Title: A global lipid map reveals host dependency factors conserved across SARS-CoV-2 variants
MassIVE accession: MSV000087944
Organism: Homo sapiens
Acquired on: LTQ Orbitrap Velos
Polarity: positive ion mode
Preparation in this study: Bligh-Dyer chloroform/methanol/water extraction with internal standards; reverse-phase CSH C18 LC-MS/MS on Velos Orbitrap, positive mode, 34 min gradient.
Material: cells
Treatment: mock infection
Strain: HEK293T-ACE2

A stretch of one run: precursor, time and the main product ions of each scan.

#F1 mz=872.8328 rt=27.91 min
mz,intensity
551.4370,999
855.6424,759
599.4885,252
603.4692,194
605.5104,165
615.5446,154
571.6423,115
808.6500,89
601.4026,80
287.1975,72
523.4303,61
549.7610,58
729.7184,49
574.4677,45

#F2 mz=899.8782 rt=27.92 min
mz,intensity
601.5540,999
883.8004,476
603.5508,429
865.7917,64
629.5356,54

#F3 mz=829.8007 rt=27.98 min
mz,intensity
571.7209,999
570.6359,353
524.4932,134
523.5105,91

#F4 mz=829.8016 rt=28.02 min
mz,intensity
570.5495,999
523.4741,380
225.2222,110
272.2976,81
95.0858,59
109.1016,47

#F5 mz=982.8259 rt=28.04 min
mz,intensity
637.6565,999
965.6161,293
697.5511,166
700.8173,89
683.7024,79
695.4624,72
650.8903,64
653.4915,62
654.3688,57
655.1101,57
281.0707,52
265.1873,50
672.6834,48
638.2709,45
639.8213,44
948.0615,41

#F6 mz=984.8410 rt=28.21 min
mz,intensity
639.6334,999
968.0142,677
967.3257,367
702.6465,362
637.6062,282
654.6697,243
728.6986,224
701.6583,184
733.5297,154
674.6172,153
600.7495,138
577.5235,128
601.5818,116
949.8287,84
632.1499,83
625.6886,82
623.9316,78
680.7596,76
626.6002,72
697.5779,70
651.6215,64
408.3776,60
700.7338,53
677.8494,50
706.9312,48
479.6848,48
727.5684,47
652.5911,46
615.5936,46
641.7584,45
259.0887,44

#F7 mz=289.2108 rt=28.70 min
mz,intensity
271.2318,999
272.2869,637
175.0507,359
229.1227,306
233.1673,277
231.9850,226
135.0112,181
159.0838,174
169.0910,155
261.1250,146
207.1754,137
245.2434,137
151.0882,101
179.1436,73
198.9573,49
172.9538,47
221.1288,45
133.1432,45

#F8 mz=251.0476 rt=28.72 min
mz,intensity
133.1060,999
233.2054,876
132.1269,844
119.1340,261
234.1396,255
120.1600,146
195.1560,136
141.1117,135
191.1403,102
163.2061,94
137.9394,76
221.2381,71
177.2301,63
149.0802,51
145.1580,48
208.1617,46
207.1419,44
209.1694,44
173.1370,44
124.1530,43
175.1658,42

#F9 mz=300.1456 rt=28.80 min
mz,intensity
283.2458,999
282.2449,370
242.0769,295
240.2013,230
265.1023,228
258.1501,198
281.0309,160
176.0207,141
200.0960,118
205.1486,107
254.2834,93
214.0969,88
225.2028,83
230.2934,79
256.2527,77
198.1826,67
82.9590,60
144.9677,58
229.2794,58
134.1748,55
113.0399,54
257.2573,49
168.1651,48
86.0803,47
106.0152,41

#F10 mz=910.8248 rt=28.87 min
mz,intensity
606.5562,999
205.8130,859
628.5400,778
494.5634,592
267.8075,576
350.8859,558
145.9922,553
555.6476,552
494.4898,550
646.8436,550
570.8766,532
159.9135,524
139.8902,523
505.7278,518
268.7349,518
325.7845,505
282.1452,470

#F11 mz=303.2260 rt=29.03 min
mz,intensity
285.3012,999
287.2757,220
225.1770,137
275.2272,136
197.1700,101
177.0845,96
161.0872,95
162.9082,59
80.9576,54
229.0846,48
257.1796,45
213.9950,43
107.1416,42
286.2237,41

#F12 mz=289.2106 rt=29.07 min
mz,intensity
271.1689,999
272.1102,448
228.9432,348
253.1784,236
261.1423,227
144.0809,224
166.1214,184
201.1405,161
99.1333,122
194.1857,121
247.2453,116
119.0310,109
227.1676,96
212.1189,82
254.1679,79
203.2030,65
225.1959,63
195.1301,56
205.2025,53
245.2198,43
230.2467,42

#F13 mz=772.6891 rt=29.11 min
mz,intensity
370.3062,999
754.9445,744
371.3236,610
755.7833,453
729.1245,331
438.1694,290
215.0005,260
450.3582,244
459.3400,204
193.1186,171
439.2686,152
611.3977,135
743.5081,129
255.1868,119
631.6907,96
235.9918,94
713.5917,92
259.2087,66
639.3235,61
649.7452,59

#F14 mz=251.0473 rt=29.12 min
mz,intensity
132.1211,999
233.1936,534
120.1140,360
118.1577,279
215.1964,225
223.1980,217
209.1960,201
219.1630,184
210.2070,173
165.1791,144
205.2184,128
117.0852,123
157.1647,90
81.0587,89
85.1141,86
137.1740,72
167.1415,69
155.0087,62
207.2256,61
192.0901,57
113.1370,56
83.0898,51
190.0929,49
169.1227,46
127.1509,44

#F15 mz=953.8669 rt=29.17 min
mz,intensity
936.5901,999
314.1724,569
574.7847,305
244.8613,199
827.0634,171
489.3920,171
701.6196,140
614.5631,136
733.4667,63
370.3024,46

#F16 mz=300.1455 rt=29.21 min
mz,intensity
283.1130,999
282.1862,809
281.2988,333
257.2381,269
254.2212,267
240.1014,267
265.3307,214
229.2812,190
206.9334,171
95.1061,137
198.9722,103
215.0973,102
243.9888,101
176.8994,78
242.0803,73
106.0905,69
142.1747,66
151.0490,62
198.1649,43

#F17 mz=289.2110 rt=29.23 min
mz,intensity
271.3362,999
229.2065,319
261.2112,217
272.1462,209
174.9593,126
231.2714,113
133.0973,69
243.2941,57
197.1998,50
138.0710,43
227.1910,42
156.1110,41

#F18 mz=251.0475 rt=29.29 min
mz,intensity
233.1872,999
133.1272,956
134.0870,464
205.1779,294
215.2148,281
195.2517,215
119.1552,175
234.0992,165
120.1456,151
118.1197,145
159.0271,118
137.0899,108
116.9082,102
191.1832,96
105.0313,75
111.1180,60
209.2068,60
194.2222,55
147.1064,52
163.0977,50
179.1859,46
175.0850,41

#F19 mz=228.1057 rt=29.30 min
mz,intensity
211.0848,999
187.0067,781
210.0565,326
182.1065,138
193.0229,128
168.0073,82
196.2172,81
170.0833,62
172.1308,59
209.1570,54
59.0836,51

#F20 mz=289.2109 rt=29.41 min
mz,intensity
271.0954,999
174.9131,442
272.1169,238
243.2206,210
211.0782,172
247.2897,165
118.9921,154
187.1945,150
149.1761,110
245.0807,64
219.2522,57
59.0118,52
221.1251,51
233.0838,50
106.9976,48
176.1521,44
163.1337,43

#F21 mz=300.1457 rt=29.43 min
mz,intensity
283.2289,999
282.2747,682
240.2850,284
264.2855,182
123.0501,168
113.0909,141
254.2556,126
226.0847,117
218.2678,104
129.0229,75
103.0742,59
165.1665,57
247.0253,55
126.1478,51
230.2001,50
241.0255,47
272.2232,44

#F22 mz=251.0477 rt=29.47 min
mz,intensity
133.1595,999
134.1720,534
233.2950,519
209.2379,179
118.1173,165
195.1596,145
175.1953,135
191.1765,128
169.1706,94
187.2023,90
215.2378,75
97.0904,74
123.1421,70
153.0939,68
180.2223,64
149.0977,60
115.0940,54
80.9492,54
163.0485,45
192.0714,45

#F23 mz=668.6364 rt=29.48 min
mz,intensity
659.7249,999
311.0932,785
369.4275,608
495.4980,523
385.8584,450
633.6885,342
608.3792,316
651.7722,239
612.4482,216
650.7092,188
309.3411,180
367.3398,173
426.2484,137
599.8160,107
362.4071,102
571.5005,84
421.4145,79
500.5012,72

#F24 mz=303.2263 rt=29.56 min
mz,intensity
285.2491,999
257.2981,512
221.2039,442
102.1351,438
135.0900,176
261.2811,174
189.1349,155
286.1742,146
143.1555,102
245.2526,102
155.1990,82
233.2577,70
163.1730,64
220.2094,64
89.0573,62
170.1468,56
151.1849,55
150.1118,52
243.1317,51

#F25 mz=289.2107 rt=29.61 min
mz,intensity
271.2823,999
175.1712,485
251.0371,318
230.1529,264
229.1754,251
247.1441,240
165.2083,211
261.3235,211
166.1022,192
158.1957,191
259.2747,186
119.1538,131
107.0861,128
147.1919,99
183.0784,83
228.2568,73
171.1999,69
190.0861,49
106.0031,40

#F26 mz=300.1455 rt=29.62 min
mz,intensity
283.2460,999
282.3362,240
254.1662,140
241.1330,125
240.2487,104
216.2029,81
222.1545,76
113.1219,42
258.0530,42

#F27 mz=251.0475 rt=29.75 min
mz,intensity
133.1413,999
233.0699,597
134.0130,516
132.1228,439
191.0648,219
167.1113,135
210.1096,111
195.2032,104
149.0863,77
118.1183,73
159.1908,63
163.1473,59
117.0987,54
87.1106,52
209.1674,47
139.1302,46
134.8644,45

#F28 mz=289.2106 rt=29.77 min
mz,intensity
271.3152,999
233.2523,481
229.2601,332
270.3166,280
133.1085,249
231.1925,191
137.1778,171
261.0962,154
195.0891,146
115.1141,131
97.1152,131
156.1533,131
211.2272,127
176.9571,87
203.0040,72
245.2790,65
143.1281,59
162.9925,51
230.2309,46

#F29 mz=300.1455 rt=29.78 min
mz,intensity
283.2030,999
282.3109,815
240.2143,287
241.1193,182
254.3217,161
265.1199,146
128.0269,143
169.2071,79
220.2152,66
159.0253,61
264.2233,59
217.2119,55
141.0938,53
244.2296,47
253.2375,42

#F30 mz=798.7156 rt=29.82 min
mz,intensity
369.3363,999
781.6597,525
749.3069,139
243.1250,104
739.4163,100
287.2018,83
724.3563,71
609.5262,67
203.1313,50
583.5852,45
401.4399,42
670.3796,40

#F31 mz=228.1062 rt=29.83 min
mz,intensity
187.0509,999
211.1700,583
193.2436,395
168.1387,125
170.1342,123
156.1540,98
175.1651,96
182.1738,90
186.1385,77
191.1523,67
183.1827,64
184.0253,60
127.0002,48

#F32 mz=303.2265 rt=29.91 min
mz,intensity
285.1905,999
221.2091,203
220.1704,188
286.3270,187
212.1984,167
257.1970,163
247.2537,139
179.1385,133
88.0975,126
268.0573,105
209.2463,101
245.2315,93
225.2069,89
119.1285,78
197.1765,74
267.0838,62
244.2246,59
108.0919,56
201.1029,53
187.2080,51
109.1396,50
127.1351,49
261.2055,46

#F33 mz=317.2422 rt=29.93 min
mz,intensity
299.3049,999
271.1668,858
231.2650,446
257.1630,382
182.1678,253
285.1439,211
211.1917,206
107.1224,187
300.1729,175
247.1532,173
303.1586,169
166.1509,168
261.1246,166
88.9611,147
219.0735,101
273.2302,93
195.1681,89
203.2059,85
307.2689,60
105.1063,60
104.0651,50

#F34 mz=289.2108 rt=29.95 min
mz,intensity
271.2764,999
229.1692,576
230.2401,257
245.3073,191
79.0698,173
227.2670,159
243.1202,145
253.0892,124
215.1864,122
225.2426,114
175.1432,114
107.0339,107
103.0876,105
142.9749,73
187.1340,66
167.1755,52
210.1772,47
217.1412,41
174.1324,41

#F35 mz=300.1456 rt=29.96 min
mz,intensity
282.2742,999
283.2539,829
241.1182,222
264.3012,208
254.1895,193
200.1726,158
182.1598,151
168.0276,146
109.1472,88
247.3063,73
219.1927,71
255.9805,65
141.8987,65
139.1346,47
242.2032,44

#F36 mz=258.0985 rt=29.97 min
mz,intensity
258.0984,999
178.1048,10
220.8992,10
104.9499,8
113.9680,8

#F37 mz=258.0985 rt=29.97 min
mz,intensity
241.1675,999
198.0858,538
122.1616,356
240.2365,343
181.9206,337
173.0373,229
223.0129,224
226.2620,197
215.1642,154
179.0958,137
186.0959,118
169.0205,114
157.0472,110
188.0446,105
59.0902,97

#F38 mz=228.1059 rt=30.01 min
mz,intensity
186.9445,999
211.0580,801
182.0959,202
209.9815,189
193.1707,151
175.1952,78
184.0960,69
168.1299,65
156.0244,61
170.0550,51
160.1196,46
169.1729,40

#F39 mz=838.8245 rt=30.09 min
mz,intensity
821.9587,999
779.7406,817
761.3139,789
722.8475,604
803.5784,573
791.3189,533
286.1918,396
792.0194,390
653.7385,364
692.6400,343
551.9697,290
565.6289,274
282.1361,208
607.3017,141
568.4219,107
753.6400,72
793.9374,43

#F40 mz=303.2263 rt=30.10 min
mz,intensity
285.2027,999
156.0682,212
267.2715,162
259.3034,109
243.2003,103
211.1743,89
229.2408,85
205.1393,78
274.1489,76
244.1799,68
286.0873,68
133.1193,62
245.1633,62
173.0988,61
188.8679,60
233.1993,60
287.0417,52
